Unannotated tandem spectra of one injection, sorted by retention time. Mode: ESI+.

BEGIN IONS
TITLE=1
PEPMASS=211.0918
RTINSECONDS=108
168.0693 999
169.0712 130
181.0787 33
182.0842 69
183.0931 495
184.0974 63
196.0641 610
197.0687 53
211.0884 999
END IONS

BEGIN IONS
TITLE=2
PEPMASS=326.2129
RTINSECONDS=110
70.0649 40
70.9939 40
86.0980 277
116.0736 55
146.0258 75
164.0800 38
167.0901 43
176.0224 45
184.1564 105
190.0336 150
197.1358 45
199.1276 38
207.0926 38
213.1254 999
214.1346 52
218.0684 51
252.1251 41
271.0601 46
END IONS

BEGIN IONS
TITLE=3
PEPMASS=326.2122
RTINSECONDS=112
81.0470 84
86.1003 73
98.0674 131
116.0732 102
146.0280 78
149.9706 100
183.1502 120
184.1481 133
185.1701 69
187.1094 69
190.0309 118
190.1031 91
199.0974 73
213.1238 999
214.1262 289
215.1397 75
222.0970 87
229.1530 102
END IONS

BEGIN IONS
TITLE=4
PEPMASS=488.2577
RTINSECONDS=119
120.0837 304
133.0543 140
147.0754 227
152.0697 126
182.0521 189
205.0628 129
215.1363 136
217.1327 500
218.1360 150
229.1459 444
244.1299 999
245.1272 667
246.1294 185
302.1371 136
324.1396 129
341.1823 730
353.0684 143
376.2406 168
END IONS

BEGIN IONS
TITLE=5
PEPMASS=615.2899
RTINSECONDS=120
101.0756 151
181.0903 151
209.0926 242
212.1122 148
213.0974 113
229.1542 267
230.1198 210
240.1203 172
241.0828 210
247.1126 999
258.1123 113
286.1437 113
339.2083 159
340.1761 129
351.1583 148
368.1574 197
369.1689 315
386.1671 366
END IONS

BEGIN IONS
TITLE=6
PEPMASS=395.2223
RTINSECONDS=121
84.0406 159
101.0746 132
110.0734 999
111.0759 235
148.0720 189
155.0913 334
162.1014 218
182.0797 149
195.1098 146
217.1187 370
225.1223 122
248.1137 202
249.1030 387
266.1278 794
284.1542 255
296.1658 146
306.1947 159
339.2124 136
END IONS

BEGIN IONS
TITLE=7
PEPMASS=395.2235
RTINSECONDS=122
70.0679 113
86.0970 120
110.0730 999
111.0776 202
155.0914 486
160.0797 82
199.1077 91
211.1453 89
217.1203 502
221.1055 87
248.1116 105
249.0981 387
250.0972 137
266.1258 950
267.1289 224
300.1413 99
314.1703 152
363.1776 145
END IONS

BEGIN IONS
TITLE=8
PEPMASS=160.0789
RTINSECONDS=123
65.0450 17
90.0456 19
95.0506 37
105.0427 27
116.0489 23
117.0629 100
118.0643 80
120.0515 19
130.0641 42
132.0755 24
141.0601 24
144.9320 24
145.0507 30
160.0762 999
END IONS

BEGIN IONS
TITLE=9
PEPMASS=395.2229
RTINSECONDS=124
70.0675 235
110.0720 999
155.0940 686
176.0840 93
181.1003 170
183.1494 87
195.1064 100
199.1064 117
208.1118 93
217.1229 402
235.1221 121
245.1218 112
248.1140 119
249.1002 370
266.1267 546
267.1349 123
314.1713 101
363.1773 99
END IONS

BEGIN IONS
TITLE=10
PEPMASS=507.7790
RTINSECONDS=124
110.0726 431
180.1155 155
181.1007 183
199.1071 193
208.1058 215
209.0912 319
217.1204 999
218.1257 279
235.1287 215
237.1179 193
266.1286 539
314.1728 790
315.1777 205
345.1616 329
346.1595 217
363.1795 678
474.2051 443
491.2261 207
END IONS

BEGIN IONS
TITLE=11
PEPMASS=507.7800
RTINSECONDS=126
70.0684 125
110.0722 256
155.0930 168
181.1003 132
191.0831 237
208.1097 129
217.1191 999
235.1185 179
237.1205 255
266.1270 357
300.1511 146
314.1729 636
345.1677 216
346.1565 206
363.1804 466
473.2284 192
474.2133 326
491.2351 195
END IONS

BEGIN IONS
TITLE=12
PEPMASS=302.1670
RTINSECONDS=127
70.0666 607
72.0808 273
84.0462 436
86.0971 211
126.0541 249
130.0535 327
136.0764 876
137.0734 239
147.0767 153
149.0744 153
156.0828 153
169.1360 624
180.1310 191
197.1367 590
227.1014 498
233.1304 999
244.1346 477
261.1241 334
END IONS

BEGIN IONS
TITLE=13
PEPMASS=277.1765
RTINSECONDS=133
70.0647 595
84.0453 327
86.0947 229
120.0825 120
130.0511 284
147.0787 297
155.1507 93
165.1538 139
169.1340 822
170.1446 111
183.1512 999
194.1306 86
197.1306 182
198.1259 86
211.1464 438
212.1426 154
227.1044 320
264.2114 150
END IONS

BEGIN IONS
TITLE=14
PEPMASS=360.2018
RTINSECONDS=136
70.0660 190
98.0989 56
104.0557 62
116.0764 117
120.0829 73
121.0874 64
153.0969 66
154.0728 48
183.1466 248
205.0264 53
211.1406 47
212.0911 67
217.1332 126
226.1717 55
229.1556 999
230.1627 187
263.1443 142
330.1115 47
END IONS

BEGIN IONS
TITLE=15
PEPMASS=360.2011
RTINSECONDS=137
70.0672 113
104.0555 70
181.1012 53
183.1448 95
201.1094 48
229.1562 999
230.1615 144
263.1401 32
312.1923 42
END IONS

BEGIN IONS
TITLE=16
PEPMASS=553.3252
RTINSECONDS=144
70.0640 107
86.0981 79
167.0821 123
183.1499 282
211.1506 346
212.1057 464
229.1551 999
230.1183 280
239.1376 97
244.1300 250
245.1153 109
266.1506 85
267.1379 130
309.1513 149
325.2003 101
326.1992 136
440.2530 225
441.2582 95
END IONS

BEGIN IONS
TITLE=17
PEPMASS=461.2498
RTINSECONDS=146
101.0731 104
157.0967 392
161.0814 86
169.1371 399
197.1289 138
205.1116 162
222.1065 88
226.1444 99
229.1547 999
230.1654 110
232.0956 88
263.1389 967
264.1480 160
340.2520 108
348.1896 90
360.1906 751
361.1974 122
378.1224 129
END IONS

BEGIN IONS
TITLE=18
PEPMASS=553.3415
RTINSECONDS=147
70.0675 50
167.0832 62
183.1497 170
184.1106 90
195.0777 57
211.1454 173
212.1051 550
229.1567 999
230.1558 140
239.1383 83
267.1323 50
309.1482 232
310.1510 53
325.1874 277
326.1789 91
343.2003 130
440.2509 194
441.2558 54
END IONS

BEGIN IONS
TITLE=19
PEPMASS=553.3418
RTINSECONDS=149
167.0816 59
183.1494 140
184.1083 76
195.0759 50
211.1461 136
212.1059 455
229.1565 999
230.1588 118
239.1393 53
267.1345 63
308.1670 65
309.1481 218
325.1890 179
326.1796 79
343.1972 63
440.2487 195
536.3101 48
553.3375 108
END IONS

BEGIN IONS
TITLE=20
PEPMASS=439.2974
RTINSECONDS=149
70.0665 84
86.0966 57
98.0634 43
126.0582 49
167.1195 41
183.1508 324
184.1510 44
195.1112 78
211.1445 252
212.1521 54
229.1565 999
230.1610 91
324.2241 35
326.2096 811
327.2144 94
END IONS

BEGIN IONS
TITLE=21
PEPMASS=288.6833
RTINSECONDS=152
70.0626 84
86.0958 233
93.0458 70
110.0732 999
111.0704 77
116.0694 195
119.0479 72
120.0794 72
166.1030 79
178.1360 510
181.1072 66
216.1151 66
223.1557 471
233.1355 88
233.2231 68
251.1646 95
252.1595 100
276.2267 75
END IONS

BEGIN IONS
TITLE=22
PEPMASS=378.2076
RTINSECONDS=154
70.0661 356
86.0969 316
115.0560 136
150.0579 132
157.0653 191
167.0831 576
168.0829 190
175.0714 187
183.1518 162
184.1109 340
195.0786 197
201.1222 207
203.0673 368
212.1050 999
229.1554 999
230.1687 113
300.1219 143
309.1452 473
END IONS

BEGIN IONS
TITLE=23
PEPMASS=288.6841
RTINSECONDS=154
70.0661 100
83.0620 75
95.0612 73
106.9779 69
110.0744 450
116.0740 163
178.1352 999
179.1401 102
183.1514 113
186.0996 63
189.9979 79
190.1385 85
206.1333 121
207.0761 92
208.1047 77
223.1561 430
251.1517 206
252.1562 142
END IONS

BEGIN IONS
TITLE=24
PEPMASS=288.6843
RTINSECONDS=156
69.0740 61
92.0528 57
94.0510 55
95.0569 93
110.0736 970
116.0720 133
117.0745 61
136.0489 57
138.0677 96
156.0972 99
178.1370 999
206.0502 63
212.1146 64
222.8960 69
223.1585 487
224.1556 75
251.1550 310
254.0674 67
END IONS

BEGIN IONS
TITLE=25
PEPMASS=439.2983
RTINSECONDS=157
70.0660 90
86.0975 117
116.0724 126
167.1553 31
183.1511 826
184.1548 72
211.1467 999
212.1487 100
229.1570 257
230.1592 33
324.2297 61
326.2093 135
END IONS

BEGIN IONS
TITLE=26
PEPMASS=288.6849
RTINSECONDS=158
70.0679 214
81.0470 30
83.0620 32
86.0974 114
93.0461 77
95.0624 48
110.0729 999
111.0744 62
116.0729 117
155.0953 54
178.1358 539
179.1339 89
206.1272 35
223.1586 468
224.1596 81
251.1478 133
END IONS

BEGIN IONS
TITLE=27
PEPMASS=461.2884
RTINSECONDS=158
70.0658 93
120.0838 45
126.0613 58
138.0560 50
169.1355 348
170.1377 93
195.1100 60
197.1277 151
215.1141 57
217.1353 58
251.1453 117
263.1408 999
264.1465 205
346.2046 56
360.1937 685
361.1968 112
364.2249 177
365.2083 80
END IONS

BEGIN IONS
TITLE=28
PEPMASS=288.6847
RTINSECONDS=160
70.0675 179
83.0620 58
86.0960 30
95.0635 43
110.0728 999
111.0780 71
116.0727 220
178.1355 495
179.1381 58
206.1277 54
223.1577 471
224.1560 44
251.1510 206
252.1535 45
END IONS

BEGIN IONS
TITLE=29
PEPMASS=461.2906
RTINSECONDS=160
70.0674 168
98.0587 90
169.1385 228
170.1391 67
179.1317 65
195.1124 180
197.1320 140
223.1567 73
251.1453 73
263.1403 999
264.1463 260
285.1334 120
294.1040 73
348.0926 65
360.1950 903
361.1962 241
364.2180 163
411.2425 80
END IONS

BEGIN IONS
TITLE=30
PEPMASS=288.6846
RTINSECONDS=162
68.0502 38
70.0673 148
86.0986 105
95.0594 87
109.0779 35
110.0727 999
112.0941 34
116.0738 153
117.0744 38
123.0523 35
136.0860 73
166.0623 41
178.1329 612
181.1076 104
201.0725 38
223.1604 661
245.9499 35
251.1498 137
END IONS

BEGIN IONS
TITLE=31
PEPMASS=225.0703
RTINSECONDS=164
115.0556 33
117.9726 48
120.0447 45
122.0855 37
128.0514 78
132.0784 44
136.9498 32
146.0624 41
152.0536 33
153.0461 56
170.0615 114
171.0566 35
178.0242 33
179.0614 999
180.0615 186
197.0675 56
207.0565 361
208.0579 57
END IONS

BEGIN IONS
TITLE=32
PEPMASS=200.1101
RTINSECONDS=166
89.0386 81
92.0588 89
130.0644 92
132.0857 112
145.0474 89
159.0705 371
160.0752 162
168.0814 268
171.0688 114
172.0776 466
173.0867 87
174.9732 170
176.0820 81
176.9797 89
184.0761 999
185.0824 251
186.1778 87
200.1093 896
END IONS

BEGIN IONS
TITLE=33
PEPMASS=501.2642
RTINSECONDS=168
70.0650 160
136.0792 162
155.0831 287
183.1496 278
213.0895 473
214.0964 121
229.1066 160
230.1151 999
231.1163 121
233.1308 144
245.1304 141
252.1375 132
261.1324 334
301.1942 130
337.2293 464
365.2118 232
408.1992 127
415.2154 139
END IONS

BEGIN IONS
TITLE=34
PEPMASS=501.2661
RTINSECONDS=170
70.0670 102
136.0767 274
155.0826 443
183.1483 404
213.0917 303
217.1375 292
229.0990 169
230.1161 999
231.1164 159
233.1310 187
240.1730 169
252.1362 218
261.1273 179
301.1917 154
337.2264 503
365.2195 135
399.2151 130
408.1935 102
END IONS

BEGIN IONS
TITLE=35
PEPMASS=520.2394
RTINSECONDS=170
233.1364 109
271.1241 223
292.1397 119
301.1225 202
310.1538 306
381.6800 174
382.1904 223
391.6840 366
392.1844 244
393.1875 150
394.1978 389
422.7069 148
430.1856 228
475.7305 999
476.2289 208
476.7215 156
511.7263 169
512.2104 228
END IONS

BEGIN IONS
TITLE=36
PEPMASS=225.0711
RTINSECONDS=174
130.0397 30
152.0516 87
153.0464 69
170.0614 36
171.0553 48
179.0629 999
180.0634 139
181.0795 37
197.0723 146
207.0579 495
208.0570 77
END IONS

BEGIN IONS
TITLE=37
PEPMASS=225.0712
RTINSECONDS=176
152.0544 44
153.0505 77
170.0618 76
179.0620 999
180.0656 91
181.0752 47
197.0822 33
207.0561 312
208.0605 65
END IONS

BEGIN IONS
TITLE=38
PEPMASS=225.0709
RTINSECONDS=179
130.0354 32
144.0436 42
152.0517 147
153.0444 44
158.9692 41
169.0740 32
170.0685 66
178.1350 41
179.0622 999
180.0626 88
181.0823 43
181.2021 33
188.0176 31
197.0766 59
207.0578 414
208.0616 34
225.0690 300
END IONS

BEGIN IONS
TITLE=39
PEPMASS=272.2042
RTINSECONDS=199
81.0700 81
130.0135 72
145.0628 88
153.0935 67
159.0732 428
160.0720 151
168.0643 79
172.0812 143
180.0553 72
184.0750 215
185.0836 76
186.0909 124
187.0922 69
198.0895 127
200.1097 84
207.0578 74
270.1870 495
272.2040 999
END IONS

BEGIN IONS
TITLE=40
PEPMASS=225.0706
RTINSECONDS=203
152.0498 72
153.0439 47
170.0616 38
179.0616 999
180.0632 127
197.0697 71
207.0565 264
END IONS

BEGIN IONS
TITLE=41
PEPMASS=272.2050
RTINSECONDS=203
102.9677 118
146.0614 139
159.0696 653
160.0755 232
168.0795 110
169.0809 114
172.0767 788
175.0588 118
179.0620 131
184.0777 999
185.0828 244
186.0933 135
188.0658 126
198.0930 143
199.0906 135
200.9476 156
207.0562 160
270.1857 733
END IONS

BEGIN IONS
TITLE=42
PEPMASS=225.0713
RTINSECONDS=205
152.0510 70
153.0476 46
170.0608 31
179.0626 999
180.0638 150
197.0723 53
207.0571 349
208.0591 72
225.0677 102
END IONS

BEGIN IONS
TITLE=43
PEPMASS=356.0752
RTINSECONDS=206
141.0220 73
179.0603 371
181.0805 168
207.0546 637
208.0601 125
219.0204 150
225.0650 384
226.0704 86
237.0354 235
241.0279 96
253.0474 307
255.0459 384
256.0421 77
262.0481 111
273.0558 999
274.0526 161
317.0405 155
353.6548 80
END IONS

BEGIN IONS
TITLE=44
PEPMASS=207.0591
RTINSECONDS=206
123.0731 77
125.0435 113
126.0465 59
130.0494 63
151.0493 52
152.0452 61
153.0456 192
154.0518 77
170.0568 87
179.0609 999
180.0639 324
190.0356 73
197.0729 66
END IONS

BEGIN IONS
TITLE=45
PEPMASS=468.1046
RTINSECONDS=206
169.0815 31
179.0658 61
207.0573 282
208.0487 35
219.0197 63
225.0668 89
226.0713 42
237.0371 41
244.1551 68
247.0504 999
248.0593 33
253.0477 498
255.0493 55
262.0537 75
273.0525 186
320.8880 41
337.2361 48
338.7244 31
END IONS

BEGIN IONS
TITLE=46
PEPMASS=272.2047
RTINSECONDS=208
118.0696 60
147.0656 67
158.0702 52
159.0743 434
160.0667 61
167.0635 69
168.0807 146
172.0759 246
184.0760 284
185.0838 240
187.0921 63
198.0917 81
199.0969 56
201.9442 67
207.0521 65
256.1725 114
270.1867 495
272.2023 999
END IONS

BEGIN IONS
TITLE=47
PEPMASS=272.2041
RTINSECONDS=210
145.0547 53
159.0676 548
160.0703 101
168.0827 121
169.0900 55
172.0789 390
175.0640 49
176.0731 53
179.0543 45
184.0762 389
185.0809 68
186.0887 99
187.0916 68
188.0746 46
189.0759 47
198.0906 46
270.1868 377
272.2001 999
END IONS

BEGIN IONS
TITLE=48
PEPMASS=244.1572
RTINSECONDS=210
120.0514 209
130.0713 186
131.0691 157
157.0856 174
158.0652 261
159.0710 866
160.0770 343
162.0696 215
168.0886 174
172.0771 999
174.0553 198
175.0681 232
181.0642 151
184.0787 959
187.0567 168
200.1092 215
210.0857 168
242.1494 221
END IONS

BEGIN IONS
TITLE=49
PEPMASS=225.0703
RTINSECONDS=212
98.9529 48
114.9734 32
118.9715 30
125.0540 38
129.0412 35
152.0493 67
170.0629 72
171.0600 72
179.0616 999
180.0639 197
183.0683 40
184.0787 58
197.0707 113
207.0562 353
209.1169 34
225.0666 127
END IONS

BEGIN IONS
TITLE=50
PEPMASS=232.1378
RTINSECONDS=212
130.0641 83
144.0509 51
146.0609 141
147.0688 195
158.0622 68
159.0692 323
160.0716 112
172.0787 163
174.0829 46
175.0629 233
176.0795 56
183.0597 75
186.0470 49
189.0761 58
196.0813 53
200.0733 66
230.1563 999
232.1387 433
END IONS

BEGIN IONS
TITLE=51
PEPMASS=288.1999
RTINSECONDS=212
138.0183 250
147.0653 228
159.0667 899
162.0595 435
175.0638 564
182.0951 271
183.0683 756
184.0734 542
185.0799 307
186.0911 685
188.0695 285
198.0943 385
241.1350 264
242.1506 242
268.1746 235
270.1937 999
271.1878 713
286.1837 735
END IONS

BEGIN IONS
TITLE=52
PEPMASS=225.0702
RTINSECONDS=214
81.0757 50
125.0471 61
130.0425 60
152.0521 60
153.0461 159
168.1798 38
169.0737 41
171.0604 60
172.0539 32
174.9757 55
175.1022 50
179.0619 999
180.0635 230
181.0732 46
197.0723 116
207.0561 271
208.0591 82
END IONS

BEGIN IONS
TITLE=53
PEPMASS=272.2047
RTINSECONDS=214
130.0716 42
145.0473 48
158.0646 59
159.0699 410
160.0769 131
161.0734 43
172.0762 254
173.0794 61
175.0639 68
182.0867 48
184.0773 353
185.0819 225
186.0886 81
192.9081 55
194.0696 45
200.1096 45
270.1847 611
272.2022 999
END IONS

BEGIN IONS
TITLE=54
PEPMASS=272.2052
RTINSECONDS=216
155.0711 30
158.0592 33
159.0688 282
160.0693 90
172.0743 203
173.0835 52
174.0912 44
175.0706 62
176.0686 32
184.0781 222
185.0852 194
186.0870 67
187.0917 45
188.0745 42
198.0990 54
199.1456 35
270.1864 407
272.2012 999
END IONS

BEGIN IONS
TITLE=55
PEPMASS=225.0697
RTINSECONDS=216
118.0763 57
126.0681 66
152.0538 59
153.0458 64
159.0732 57
179.0611 999
180.0655 189
182.0004 52
184.9817 47
195.0918 52
206.0221 52
207.0578 284
208.0582 62
END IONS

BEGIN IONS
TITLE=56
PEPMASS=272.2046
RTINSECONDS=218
159.0692 268
160.0776 119
168.0849 21
171.0764 18
172.0759 191
173.0795 16
174.0824 18
175.0588 26
183.0161 18
184.0752 220
185.0857 172
186.0920 58
188.0690 44
198.0947 32
200.1038 33
220.0397 25
270.1861 405
272.2020 999
END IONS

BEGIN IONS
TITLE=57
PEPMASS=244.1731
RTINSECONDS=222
84.9606 31
146.0725 34
158.0648 49
159.0686 527
160.0748 61
162.0570 55
169.0822 32
172.0752 282
173.0816 108
176.0652 38
184.0851 61
185.0847 189
198.0862 31
200.0737 40
202.1298 31
229.1823 31
242.1549 101
244.1729 999
END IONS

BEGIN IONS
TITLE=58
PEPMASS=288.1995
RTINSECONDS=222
158.0623 73
159.0679 451
172.0744 240
173.0876 96
175.0645 115
183.0687 94
184.0783 169
185.0798 78
186.0674 82
188.0773 84
189.0853 78
196.0818 76
198.0930 129
212.1086 75
226.1241 165
270.1906 310
286.1841 463
288.1998 999
END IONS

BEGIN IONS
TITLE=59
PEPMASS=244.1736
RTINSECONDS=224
84.0817 27
146.0703 31
147.0657 40
158.0623 56
159.0676 703
160.0752 61
161.0574 27
168.0726 35
172.0745 141
173.0804 61
174.0652 61
184.0790 161
185.0880 62
186.0853 71
198.0952 35
239.9296 37
242.1525 64
244.1701 999
END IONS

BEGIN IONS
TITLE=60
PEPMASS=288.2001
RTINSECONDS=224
146.0627 104
158.0623 70
159.0682 490
160.0777 233
162.0576 184
172.0766 264
175.0653 196
176.0665 71
184.0756 332
185.0810 108
186.0585 177
188.0750 252
198.0918 261
214.1245 89
270.1894 420
271.1860 90
286.1840 662
288.1966 999
END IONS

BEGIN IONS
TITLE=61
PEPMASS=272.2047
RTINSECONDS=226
130.0669 23
159.0703 336
160.0733 50
161.0757 27
168.0837 60
172.0764 116
173.0835 98
174.0833 22
175.0687 32
183.0602 18
184.0766 270
185.0836 161
186.0900 94
187.0996 32
198.0983 21
199.1058 19
270.1869 370
272.2029 999
END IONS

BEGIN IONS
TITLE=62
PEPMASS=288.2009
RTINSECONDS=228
130.0663 43
147.0654 45
159.0693 369
160.0748 82
162.0559 49
172.0802 202
173.0794 31
175.0648 116
184.0758 119
185.0921 36
186.0774 34
198.0919 193
199.0973 71
240.1405 39
270.1874 999
271.1875 127
286.1810 294
END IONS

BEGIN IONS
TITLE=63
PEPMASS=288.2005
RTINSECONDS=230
156.0865 39
158.0569 76
159.0666 246
172.0730 76
175.0634 143
183.0716 77
184.0793 178
186.0638 146
188.0742 101
198.0956 133
202.0604 38
226.1236 46
240.1435 53
247.1404 50
270.1837 117
271.1895 57
286.1812 270
288.1974 999
END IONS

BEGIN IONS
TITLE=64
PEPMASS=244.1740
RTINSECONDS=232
92.0648 30
146.0590 43
147.0654 44
158.0620 30
159.0694 530
160.0736 126
168.0836 39
172.0778 262
173.0829 86
175.0642 75
184.0765 351
185.0856 207
186.0900 53
190.0503 45
198.0912 38
199.0941 37
242.1554 300
244.1709 999
END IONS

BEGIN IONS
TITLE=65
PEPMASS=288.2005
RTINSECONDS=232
156.0809 37
158.0620 116
159.0690 371
160.0729 49
162.0535 91
172.0757 92
174.0622 67
175.0633 182
176.0773 45
184.0749 139
186.0848 186
188.0671 82
198.0929 238
199.0977 43
226.1207 38
270.1906 87
286.1813 263
288.1965 999
END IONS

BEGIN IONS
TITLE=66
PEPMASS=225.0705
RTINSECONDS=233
81.0699 76
99.9700 60
130.0351 65
132.0123 90
141.1283 76
152.0540 79
153.0459 98
171.0685 52
174.9502 114
178.0750 60
179.0617 999
180.0538 112
207.0536 125
209.1078 93
210.1321 63
END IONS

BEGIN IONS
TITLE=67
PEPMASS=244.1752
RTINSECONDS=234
130.0674 13
158.0611 27
159.0700 397
160.0734 52
172.0763 152
173.0824 30
186.0886 14
244.1724 999
END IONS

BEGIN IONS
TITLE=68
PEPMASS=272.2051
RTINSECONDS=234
147.0652 18
158.0698 22
159.0689 363
160.0743 84
162.0566 18
168.0826 34
172.0761 113
173.0825 36
175.0652 42
183.0664 28
184.0756 268
185.0828 185
186.0871 81
187.0934 31
198.0931 40
200.1047 17
270.1859 356
272.2026 999
END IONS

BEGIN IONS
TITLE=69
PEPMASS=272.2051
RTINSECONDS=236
118.0692 18
130.0639 17
145.0532 24
158.0617 30
159.0683 287
160.0736 38
168.0824 21
169.0815 13
172.0774 206
173.0847 30
175.0641 29
184.0753 174
185.0830 122
186.0913 55
198.0895 32
270.1873 369
272.2021 999
END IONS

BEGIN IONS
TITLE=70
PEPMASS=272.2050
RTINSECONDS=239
104.0512 11
145.0992 10
159.0694 265
160.0734 101
168.0829 25
172.0779 171
173.0859 33
175.0614 57
184.0777 208
185.0821 149
186.0876 92
188.0696 21
198.0929 23
199.0965 13
201.9711 10
270.1854 313
272.2029 999
END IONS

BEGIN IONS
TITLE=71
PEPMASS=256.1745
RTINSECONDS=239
124.9899 153
146.0564 395
147.0608 177
158.0620 195
159.0699 925
160.0797 283
162.0535 153
172.0789 599
175.0616 999
176.0668 135
184.0816 358
185.0894 297
186.0593 948
187.0897 190
198.1037 158
210.0859 181
214.1519 149
256.1717 441
END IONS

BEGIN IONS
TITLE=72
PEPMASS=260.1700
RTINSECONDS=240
130.0659 15
146.0614 73
147.0685 82
158.0611 21
159.0688 105
160.0699 12
162.0562 32
172.0767 32
175.0638 350
176.0685 62
186.0884 46
188.0711 102
189.0803 21
258.1812 36
260.1671 999
END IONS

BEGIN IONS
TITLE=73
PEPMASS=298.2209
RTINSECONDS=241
130.0715 91
141.0224 70
158.0621 98
159.0721 403
160.0718 106
162.0561 66
170.0614 61
171.0687 70
172.0768 378
173.0824 77
184.0789 56
198.0949 54
210.0861 106
211.0898 87
212.1142 63
282.0415 73
296.1950 134
298.2193 999
END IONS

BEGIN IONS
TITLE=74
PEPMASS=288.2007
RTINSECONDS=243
156.0799 39
158.0627 63
159.0699 202
160.0745 47
162.0543 192
172.0764 121
173.0833 31
175.0619 178
176.0673 71
183.0710 71
184.0765 166
185.0842 61
186.0829 134
188.0731 42
198.0908 99
202.0829 32
286.1818 205
288.1967 999
END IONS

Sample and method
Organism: Pseudomonas aeruginosa
Acquired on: microTOF LC
Study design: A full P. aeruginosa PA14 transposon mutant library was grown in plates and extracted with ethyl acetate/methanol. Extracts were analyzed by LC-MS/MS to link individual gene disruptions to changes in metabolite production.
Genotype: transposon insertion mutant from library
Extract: ethyl acetate/methanol
Strain: PA14
Project: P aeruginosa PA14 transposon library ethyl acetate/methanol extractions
